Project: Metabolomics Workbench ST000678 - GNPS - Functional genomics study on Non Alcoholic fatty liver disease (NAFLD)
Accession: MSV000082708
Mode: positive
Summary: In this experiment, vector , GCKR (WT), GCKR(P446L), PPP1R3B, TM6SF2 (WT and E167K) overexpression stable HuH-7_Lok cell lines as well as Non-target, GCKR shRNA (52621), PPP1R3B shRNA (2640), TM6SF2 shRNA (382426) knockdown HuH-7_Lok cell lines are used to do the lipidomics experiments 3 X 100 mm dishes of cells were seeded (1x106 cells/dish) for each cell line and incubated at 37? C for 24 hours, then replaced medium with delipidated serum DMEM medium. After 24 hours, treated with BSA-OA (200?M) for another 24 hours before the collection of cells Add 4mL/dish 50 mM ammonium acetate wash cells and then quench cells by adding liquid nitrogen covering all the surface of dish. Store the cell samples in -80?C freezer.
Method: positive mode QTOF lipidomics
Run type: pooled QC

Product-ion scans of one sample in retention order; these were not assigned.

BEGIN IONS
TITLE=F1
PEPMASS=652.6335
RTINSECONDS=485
123.1210 7
337.2691 23
355.2844 83
355.3233 11
379.2813 37
379.3029 6
407.3114 27
435.3356 40
519.4305 29
547.4689 29
575.4912 37
575.5163 9
599.6290 8
617.5518 100
634.6179 39
634.6636 8
635.6100 18
643.5278 14
END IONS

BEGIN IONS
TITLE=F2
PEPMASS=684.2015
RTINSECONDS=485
147.0645 1
207.0330 2
221.0829 4
266.9992 2
281.0512 3
295.1042 2
324.9928 1
341.0179 14
355.0702 10
400.9846 2
429.0886 24
475.0073 1
489.0555 1
651.1598 1
684.2032 100
END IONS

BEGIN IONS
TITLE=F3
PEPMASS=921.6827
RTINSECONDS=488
301.1352 6
504.3616 2
643.5266 100
779.6223 3
780.6118 9
835.6487 3
839.6830 48
859.6667 3
886.7213 5
921.6889 74
END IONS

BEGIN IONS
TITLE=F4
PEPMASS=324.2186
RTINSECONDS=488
149.0204 100
205.0836 47
205.0937 12
223.1054 6
279.1465 21
279.1565 7
END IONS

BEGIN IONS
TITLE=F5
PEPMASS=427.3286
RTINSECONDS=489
139.1151 1
162.9329 4
162.9501 5
184.0772 1
264.2745 7
406.3553 3
418.3201 33
427.3310 100
END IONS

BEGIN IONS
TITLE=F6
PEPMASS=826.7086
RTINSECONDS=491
124.9986 3
184.0719 28
548.5276 4
632.6460 3
654.5978 6
654.6282 8
664.6494 3
778.6071 27
809.6135 3
809.6471 6
815.6966 100
END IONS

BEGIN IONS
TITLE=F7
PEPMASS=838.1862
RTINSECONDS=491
614.6256 4
632.6213 2
654.6105 69
655.6172 23
778.6050 100
779.6125 41
838.1797 14
END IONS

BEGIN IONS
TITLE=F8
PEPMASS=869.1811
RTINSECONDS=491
654.6249 10
778.5898 15
778.6421 6
837.6799 100
838.6489 4
838.6735 4
838.7062 8
841.6013 11
846.1886 6
869.1731 13
END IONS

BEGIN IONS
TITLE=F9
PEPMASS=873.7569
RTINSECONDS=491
184.0735 11
815.7001 100
END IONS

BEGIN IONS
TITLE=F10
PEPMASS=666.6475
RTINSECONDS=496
59.0627 4
264.2698 1
282.2793 1
300.2973 1
311.2946 1
337.2712 3
339.2891 1
369.3364 5
429.3734 1
447.3764 1
590.5815 1
610.4056 1
630.6178 2
631.5651 25
648.6271 13
649.5622 2
649.6131 1
666.6429 100
END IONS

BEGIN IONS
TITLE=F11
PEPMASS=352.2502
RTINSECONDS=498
74.0978 100
279.0974 2
317.2490 3
335.1280 5
352.2476 53
END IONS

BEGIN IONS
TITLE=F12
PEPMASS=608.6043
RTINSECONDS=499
236.2354 33
250.2457 3
254.2473 11
264.2623 3
552.3264 6
572.5737 11
573.5651 9
576.5469 4
590.5892 100
590.6294 4
591.5629 4
591.6029 9
END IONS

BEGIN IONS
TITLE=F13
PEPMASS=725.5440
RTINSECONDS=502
59.0632 1
88.1151 1
335.1281 8
357.1913 2
357.2063 2
413.2761 1
429.3745 1
512.2529 2
553.3235 2
553.3617 1
609.4060 1
664.4698 1
665.4271 3
665.4480 3
665.4630 11
690.6581 1
707.6195 2
725.5493 100
END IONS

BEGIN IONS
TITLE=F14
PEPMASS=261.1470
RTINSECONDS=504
98.9777 100
140.9985 14
158.9991 52
159.0293 15
END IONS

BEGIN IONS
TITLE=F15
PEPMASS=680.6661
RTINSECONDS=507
59.0629 8
381.2993 8
383.3173 8
439.2037 5
463.3743 6
491.4045 3
495.2605 20
519.4398 6
551.3276 21
603.5412 3
604.6100 4
607.3874 32
663.4528 99
680.6626 100
END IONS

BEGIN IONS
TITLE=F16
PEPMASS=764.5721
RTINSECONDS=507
102.1274 8
463.3483 1
495.2747 2
579.5331 21
607.3787 2
663.4216 1
729.6912 1
731.5811 1
764.5696 100
END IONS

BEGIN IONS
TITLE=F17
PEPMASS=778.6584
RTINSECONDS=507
116.1407 9
193.0137 8
221.0504 16
461.2953 10
462.2780 10
473.3177 18
473.3431 14
505.3898 14
577.5110 9
718.4880 7
720.5477 10
725.6039 25
725.6542 8
731.5898 13
743.5952 30
743.6180 100
761.6327 51
761.7080 16
END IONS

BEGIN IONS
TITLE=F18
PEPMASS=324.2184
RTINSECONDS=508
86.1006 7
149.0266 100
205.0907 42
223.1057 12
223.1413 3
279.1619 75
289.1927 7
END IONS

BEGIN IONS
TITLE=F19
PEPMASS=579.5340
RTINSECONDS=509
301.1404 100
579.5342 51
END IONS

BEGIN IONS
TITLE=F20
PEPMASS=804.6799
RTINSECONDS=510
184.0764 6
369.3504 12
375.1894 2
401.2991 3
413.2624 27
414.2700 30
505.3776 4
505.3953 2
531.4170 4
577.5203 3
621.5062 3
703.5672 10
719.5411 5
744.5019 7
744.5441 3
744.5983 4
787.6505 12
804.6764 100
END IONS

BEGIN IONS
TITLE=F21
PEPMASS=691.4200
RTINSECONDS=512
301.1391 34
413.2668 100
691.4191 33
END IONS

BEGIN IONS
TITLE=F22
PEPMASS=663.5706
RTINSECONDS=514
233.2307 2
277.2187 3
278.2830 7
279.2845 6
295.2265 13
369.3516 53
383.1486 3
439.2074 17
477.4498 3
495.2670 42
549.4624 5
551.3257 40
607.3920 64
627.6246 4
627.6511 3
645.5707 3
645.6365 38
663.5699 100
END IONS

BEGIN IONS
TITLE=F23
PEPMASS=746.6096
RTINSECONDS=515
59.0621 6
184.0725 18
306.2777 10
306.2937 3
369.3525 85
432.3446 100
450.3557 12
492.3643 8
686.5316 29
686.5870 29
728.5945 5
END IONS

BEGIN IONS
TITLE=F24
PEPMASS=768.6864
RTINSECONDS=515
88.1119 8
184.0718 3
282.2759 14
283.2768 1
295.2256 1
308.3102 3
369.3483 3
389.3038 6
627.5220 4
750.5105 1
750.5782 4
768.6841 100
END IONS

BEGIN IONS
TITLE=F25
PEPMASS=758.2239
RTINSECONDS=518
147.0653 1
184.0726 2
207.0302 1
221.0840 2
281.0495 11
295.1041 1
326.9625 1
341.0172 5
355.0691 4
415.0355 4
429.0873 7
503.1067 9
758.2192 100
END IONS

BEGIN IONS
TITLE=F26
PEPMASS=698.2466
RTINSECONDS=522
147.0701 2
149.1352 2
161.1313 3
175.1435 3
221.0864 4
294.2180 3
295.2215 2
367.3322 4
369.3511 100
370.3664 2
477.4484 3
563.4877 3
638.1583 2
645.5565 8
663.5599 10
663.5823 8
681.5801 4
698.2388 6
END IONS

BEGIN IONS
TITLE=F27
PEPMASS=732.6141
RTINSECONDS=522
184.0756 1
339.2841 2
433.3204 3
433.3408 4
435.3499 18
437.3620 9
461.3518 3
463.3801 1
487.3932 1
515.4044 3
547.3257 3
573.4954 2
599.4950 11
599.5156 5
697.5745 1
715.5692 7
715.6050 4
732.6075 100
END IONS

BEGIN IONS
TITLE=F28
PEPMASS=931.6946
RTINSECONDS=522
491.3757 11
532.4126 22
534.4135 11
601.5084 26
602.5031 12
602.5400 25
603.5354 10
613.4743 17
614.4800 23
614.5043 13
615.5045 12
616.4941 23
630.4752 11
632.4896 24
796.6380 11
878.7330 17
896.7487 100
914.7031 16
END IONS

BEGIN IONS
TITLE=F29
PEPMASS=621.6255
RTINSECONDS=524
59.0597 1
59.0662 1
109.1005 2
264.2693 3
266.2835 20
267.2766 16
284.2841 3
310.2616 1
355.3804 13
369.3545 2
538.2637 7
549.5507 7
561.5667 4
579.5641 6
603.6249 30
621.6332 100
END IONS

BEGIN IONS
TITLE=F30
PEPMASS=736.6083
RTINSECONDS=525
74.0999 2
88.1116 5
101.1052 1
102.1245 4
178.9982 8
368.2296 4
369.3607 4
404.3188 3
431.2804 18
431.3015 3
449.2788 1
683.5794 4
701.5771 49
701.6276 4
719.5026 9
719.5391 6
719.5933 19
736.6135 100
END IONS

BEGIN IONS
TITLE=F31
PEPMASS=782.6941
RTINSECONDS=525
102.1287 7
184.0729 12
369.3382 2
463.3661 2
467.4035 4
481.3858 1
485.3547 1
495.4249 1
509.4195 7
523.4449 2
565.4748 4
599.4997 5
623.4937 1
733.6736 1
747.6110 3
747.6785 1
765.6091 2
782.7004 100
END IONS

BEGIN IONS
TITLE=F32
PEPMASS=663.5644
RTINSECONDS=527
262.2489 5
263.2551 6
367.3360 4
369.3507 27
383.1344 5
439.2024 19
491.4603 4
495.2652 75
549.4661 5
551.3253 81
563.4954 4
607.3885 87
627.6236 6
631.6093 3
645.5327 3
645.5651 9
645.6319 49
663.5646 100
END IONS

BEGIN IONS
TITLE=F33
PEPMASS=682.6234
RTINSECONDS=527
383.3155 100
409.3304 60
411.3452 36
437.3612 44
439.3695 9
439.3880 6
465.3907 94
467.4111 6
493.4254 61
495.4419 17
521.4521 73
549.4899 44
553.3289 9
609.3988 16
647.5449 6
664.6656 9
665.4551 55
665.5829 5
END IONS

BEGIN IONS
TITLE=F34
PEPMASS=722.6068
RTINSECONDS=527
59.0635 3
147.1131 2
161.1317 2
301.2179 5
319.2171 2
337.2332 3
369.3498 100
370.3539 4
371.3688 3
551.4440 2
579.3494 2
607.5479 3
663.4458 3
687.5630 6
703.5568 2
705.4948 30
705.5588 3
722.6044 42
END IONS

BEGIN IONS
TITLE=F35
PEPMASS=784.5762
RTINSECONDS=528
88.1146 14
102.1323 19
184.0723 64
186.0790 5
308.2952 30
309.3055 31
337.2901 11
361.2592 15
361.2828 11
362.2728 22
369.3710 15
495.4380 13
601.5191 9
702.5267 15
702.5533 100
725.4918 21
767.5519 79
767.6229 21
END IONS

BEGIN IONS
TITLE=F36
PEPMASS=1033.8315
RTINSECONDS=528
308.2901 34
310.3097 26
609.5275 20
611.5283 16
611.5620 11
637.5590 9
642.6051 13
686.4547 6
748.5242 12
937.7623 11
973.7788 2
1000.8353 2
1016.7679 24
1016.7982 100
1016.8640 2
1033.8383 73
END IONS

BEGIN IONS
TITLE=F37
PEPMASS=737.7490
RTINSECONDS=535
88.1132 20
264.2647 3
579.5115 1
602.6283 1
614.6105 1
632.6349 15
650.6455 8
702.5732 2
702.5999 1
720.5242 1
737.7484 100
END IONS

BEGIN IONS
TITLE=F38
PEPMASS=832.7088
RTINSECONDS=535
184.0739 9
369.3555 5
521.4633 3
531.4070 2
533.4420 1
559.4545 3
577.5211 4
601.5210 1
601.5556 1
607.5558 1
754.5827 2
771.5894 2
772.5319 2
772.5596 1
772.5967 11
815.6364 1
815.6775 8
832.7105 100
END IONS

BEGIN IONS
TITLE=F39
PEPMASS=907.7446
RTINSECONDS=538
493.3888 20
494.3954 18
508.4145 18
533.4153 22
534.4214 27
577.5127 36
578.5174 100
589.4889 19
607.4818 20
608.4852 20
615.4929 23
616.5026 56
632.4948 16
633.4954 29
634.4972 32
854.7440 20
872.7227 36
872.7537 50
END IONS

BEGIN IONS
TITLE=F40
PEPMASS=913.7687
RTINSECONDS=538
574.4880 3
575.4929 3
576.5016 7
596.4716 3
597.4838 3
598.4937 2
600.5063 2
601.5054 3
602.5262 2
621.4895 3
622.4777 2
631.4774 3
631.5052 3
811.4207 2
860.7286 4
878.7267 100
895.7603 5
896.7375 7
END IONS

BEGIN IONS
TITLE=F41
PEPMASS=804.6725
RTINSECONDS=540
88.1129 5
102.1313 2
413.2658 32
414.2675 27
493.4293 5
493.4557 2
545.4526 2
547.4557 4
573.4831 12
575.4990 11
601.5135 13
601.5441 4
621.4978 2
722.5674 2
722.5951 2
786.5960 2
787.6425 2
804.6837 100
END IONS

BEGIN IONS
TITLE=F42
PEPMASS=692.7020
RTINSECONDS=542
59.0603 5
264.1647 5
301.1401 23
302.1409 11
302.1569 3
369.3595 4
413.2635 58
414.2684 84
595.2322 3
619.5120 2
657.5591 5
657.5928 2
657.6484 4
657.6779 3
675.6642 12
686.6379 3
690.3858 3
692.7024 100
END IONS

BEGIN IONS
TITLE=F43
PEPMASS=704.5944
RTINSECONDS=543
147.1179 3
161.1273 3
205.1915 5
215.1775 3
233.2209 2
243.2194 3
301.2110 5
367.3284 3
369.3516 100
370.3513 2
669.5517 18
669.5834 7
686.6971 6
704.5965 47
END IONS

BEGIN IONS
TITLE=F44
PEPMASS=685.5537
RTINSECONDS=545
183.1748 2
317.2080 7
411.3454 9
412.3496 12
439.3765 29
440.3800 54
467.4096 46
468.4122 100
495.4445 7
496.4393 21
524.4713 3
END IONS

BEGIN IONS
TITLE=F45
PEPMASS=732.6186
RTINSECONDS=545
69.0490 2
120.9958 7
193.0164 2
211.0280 3
369.3432 4
370.3543 10
371.3521 8
373.2666 2
445.3004 1
463.3064 8
547.3382 3
664.6219 2
674.6419 3
697.5913 8
715.5730 14
715.6019 20
715.7007 4
732.6164 100
END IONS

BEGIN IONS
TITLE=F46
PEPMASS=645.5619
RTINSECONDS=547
147.1161 3
161.1333 4
203.1772 3
233.2235 2
243.2058 2
277.2121 5
287.2763 2
367.3312 12
369.3505 100
645.5621 81
END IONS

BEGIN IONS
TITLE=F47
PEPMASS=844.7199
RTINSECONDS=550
277.2181 2
313.2687 1
549.4832 3
550.4959 4
551.5107 1
561.4363 2
562.4498 3
587.4566 3
588.4495 4
588.4742 4
589.4886 3
590.4895 1
616.4880 3
616.5131 2
826.6213 2
827.7339 1
827.7701 2
844.7076 100
END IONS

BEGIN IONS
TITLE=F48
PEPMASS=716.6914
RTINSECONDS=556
59.0631 14
165.0891 1
356.9755 1
397.0158 1
499.4195 1
601.5038 1
609.2584 1
681.5511 2
698.6304 1
698.7255 1
699.5894 4
714.4074 1
716.6901 100
END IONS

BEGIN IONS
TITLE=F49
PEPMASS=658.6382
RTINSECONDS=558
360.3518 12
640.6268 100
658.6443 37
END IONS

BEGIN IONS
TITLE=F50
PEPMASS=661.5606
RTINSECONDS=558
147.1146 3
161.1249 3
161.1311 2
187.1464 5
189.1608 3
243.2142 3
247.2443 3
264.2650 14
265.2683 16
280.3023 4
292.2951 9
293.2102 19
293.3142 4
369.3466 100
471.5039 3
619.6181 6
629.6475 3
643.6401 28
END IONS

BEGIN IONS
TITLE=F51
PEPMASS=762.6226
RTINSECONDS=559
261.2207 4
263.2373 4
463.3770 61
465.3932 100
467.4073 36
489.3931 36
491.4092 27
493.4220 4
517.4241 34
519.4418 11
545.4551 36
547.4727 12
573.4793 34
575.4995 27
601.5181 53
680.6212 8
727.6216 5
745.6350 24
END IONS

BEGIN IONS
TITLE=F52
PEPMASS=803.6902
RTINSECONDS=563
59.0632 5
301.1388 2
413.2662 77
743.4560 4
743.4889 2
743.6156 6
785.5818 5
785.6541 3
785.7304 2
785.7568 6
786.6354 2
803.6825 100
END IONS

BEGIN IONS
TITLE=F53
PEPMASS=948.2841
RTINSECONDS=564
59.0624 2
888.5393 1
945.2587 1
948.2863 100
END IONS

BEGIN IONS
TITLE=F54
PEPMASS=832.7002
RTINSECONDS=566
313.2683 2
521.4657 19
523.4559 10
523.4787 19
545.4669 2
549.4703 2
549.4929 7
559.4356 1
573.4847 2
575.4718 2
575.5308 2
577.5128 4
601.5213 22
603.5165 3
603.5514 5
815.6738 11
815.7457 2
832.6993 100
END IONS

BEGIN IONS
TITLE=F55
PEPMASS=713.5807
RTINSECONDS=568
411.3434 3
412.3527 5
439.3779 55
440.3810 89
467.4071 31
468.4124 56
495.4393 45
496.4435 100
523.4706 12
524.4739 42
551.5009 4
552.5066 18
711.3522 2
END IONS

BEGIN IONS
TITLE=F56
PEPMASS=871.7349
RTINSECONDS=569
277.2168 2
575.4998 1
577.5161 6
579.5435 1
589.4787 6
615.4943 14
853.7628 1
871.7311 100
END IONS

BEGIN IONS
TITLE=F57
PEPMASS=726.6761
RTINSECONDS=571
88.1124 45
429.3617 7
453.3940 45
467.4083 66
481.4265 99
495.4479 42
509.4569 100
523.4763 31
537.4705 30
537.4985 19
645.6493 8
685.4491 35
685.4733 5
685.5399 14
685.5528 8
691.6361 14
END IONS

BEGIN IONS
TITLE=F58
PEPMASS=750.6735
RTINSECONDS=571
88.1127 16
451.3701 1
451.3883 2
453.4259 1
477.3923 3
479.4023 1
491.4337 1
493.4150 1
505.4100 1
522.5394 1
549.4852 4
549.5059 1
563.5010 3
577.5086 2
683.6786 1
715.5771 1
715.6791 1
750.6691 100
END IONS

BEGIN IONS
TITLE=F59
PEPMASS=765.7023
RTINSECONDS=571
465.3930 27
466.3961 48
467.4085 40
468.4110 73
491.4124 10
492.4120 17
493.4252 30
494.4262 53
519.4389 34
520.4426 76
521.4523 14
522.4586 32
547.4720 35
548.4729 100
575.5076 12
576.5049 46
604.5323 8
748.6553 10
END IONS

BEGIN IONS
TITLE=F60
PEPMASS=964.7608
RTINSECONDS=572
601.5120 10
603.5202 10
619.4587 8
645.4909 9
647.4768 4
665.5165 6
685.4283 6
685.5373 4
685.5645 8
686.4362 18
686.5491 14
929.7435 11
929.7962 5
947.6861 5
947.7385 9
947.7615 27
947.8481 6
964.7751 100
END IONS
